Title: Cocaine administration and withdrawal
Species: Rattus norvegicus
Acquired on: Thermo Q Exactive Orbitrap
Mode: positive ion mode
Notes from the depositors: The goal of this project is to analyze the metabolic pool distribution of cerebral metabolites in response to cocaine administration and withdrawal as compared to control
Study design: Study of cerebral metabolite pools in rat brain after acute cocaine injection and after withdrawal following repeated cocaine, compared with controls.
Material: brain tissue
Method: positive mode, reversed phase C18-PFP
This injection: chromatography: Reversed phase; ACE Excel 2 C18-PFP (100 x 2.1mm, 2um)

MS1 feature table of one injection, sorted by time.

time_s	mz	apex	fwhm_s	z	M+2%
274	584.1	1.7e5	2	-	-
276	606.2	2.1e5	2	1	-
276	408.3	2.3e6	2	1	4
276	617.1	1.5e5	2	1	-
278	650.3	1.4e5	2	1	-
278	223.0	2.6e5	2	1	-
279	541.4	1.7e5	2	1	-
280	550.2	1.6e5	2	1	-
280	559.0	1.6e5	2	1	29
281	576.6	2.7e5	3	1	25
281	568.1	2.2e5	3	-	-
282	585.5	2.3e5	2	-	-
283	594.2	2.3e5	2	-	-
283	595.4	1.6e5	2	1	17
283	611.9	1.6e5	2	-	-
284	239.2	2.7e5	2	1	-
284	620.5	1.5e5	2	-	-
284	256.0	7.5e5	2	1	8
284	629.4	2.7e5	2	1	19
284	535.0	1.5e5	3	-	-
285	158.2	9.1e5	2	1	-
285	549.6	1.7e5	2	1	-
286	396.1	3.5e5	2	1	-
287	228.2	1.4e5	3	-	-
288	279.2	3.1e5	2	1	-
293	225.3	6.1e5	2	1	-
294	186.2	1.9e5	2	-	-
299	209.2	5.2e5	2	1	-
299	165.0	1.7e5	29	-	-
299	179.2	1.0e6	2	-	-
300	468.1	6.9e5	2	1	8
301	116.2	1.7e5	133	-	-
303	300.1	1.6e5	2	-	-
304	330.1	2.5e5	2	-	-
305	217.0	2.2e5	2	-	-
305	234.0	2.0e5	3	-	-
305	306.2	7.3e6	2	1	2
305	289.1	1.2e6	2	1	3
305	311.3	3.4e5	2	1	-
305	288.4	3.0e5	2	-	-
307	262.0	5.5e5	2	1	-
307	540.1	4.1e5	2	1	11
307	245.1	2.4e5	2	-	-
307	102.2	3.8e5	45	-	-
308	246.1	3.9e5	2	1	-
308	277.9	3.8e5	2	1	-
308	229.2	2.7e5	2	1	-
308	283.2	2.0e5	2	-	-
309	260.0	1.6e5	2	1	-
310	354.2	4.2e5	2	1	5
310	359.3	1.6e5	2	-	-
310	324.4	2.2e6	2	1	3
310	323.5	3.8e5	2	-	-
310	346.3	2.1e5	2	1	-
311	332.1	6.7e5	2	1	-
311	337.3	2.8e5	2	1	-
311	235.3	2.2e5	2	-	-
312	612.2	1.5e5	2	-	-
312	426.2	2.7e5	2	1	-
314	87.1	4.7e5	21	1	-
314	284.0	2.0e5	2	1	-
316	378.2	1.5e7	2	1	3
316	361.0	3.3e6	2	1	3
316	383.4	1.2e6	2	1	4
316	329.9	4.9e5	2	1	-
316	279.1	3.2e5	3	-	-
316	313.1	2.8e5	2	-	-
316	334.1	3.5e5	2	-	-
320	290.1	2.0e5	3	1	13
321	206.2	1.6e5	2	-	-
322	304.1	2.0e5	2	1	-
323	542.4	1.5e5	2	1	-
323	492.1	2.0e5	2	1	-
323	500.2	1.5e5	2	-	-
324	450.2	1.9e7	2	1	4
324	433.1	4.1e6	2	1	4
324	455.4	2.2e6	2	1	5
328	520.4	2.9e5	2	-	-
329	394.1	4.9e5	2	1	-
329	478.3	2.5e5	2	1	-
329	399.4	2.0e5	2	1	-
329	522.3	1.5e7	2	1	6
329	505.2	2.4e6	2	1	7
329	527.5	1.8e6	2	1	6
329	564.1	1.7e5	2	1	-
330	370.1	4.8e5	2	1	-
331	661.3	1.6e5	4	1	-
332	346.1	2.7e5	2	1	-
332	642.3	2.0e5	3	1	20
332	480.2	1.5e5	3	-	-
334	396.1	1.1e6	2	1	5
334	401.4	3.4e5	2	1	-
334	522.4	5.8e5	2	-	-
334	544.4	1.9e5	2	1	-
335	594.3	1.1e7	2	1	7
335	599.6	1.8e6	2	1	7
335	577.2	1.5e6	2	1	6
335	480.3	4.5e5	2	1	9
335	320.2	2.3e5	2	1	10
335	502.4	1.9e5	2	1	20
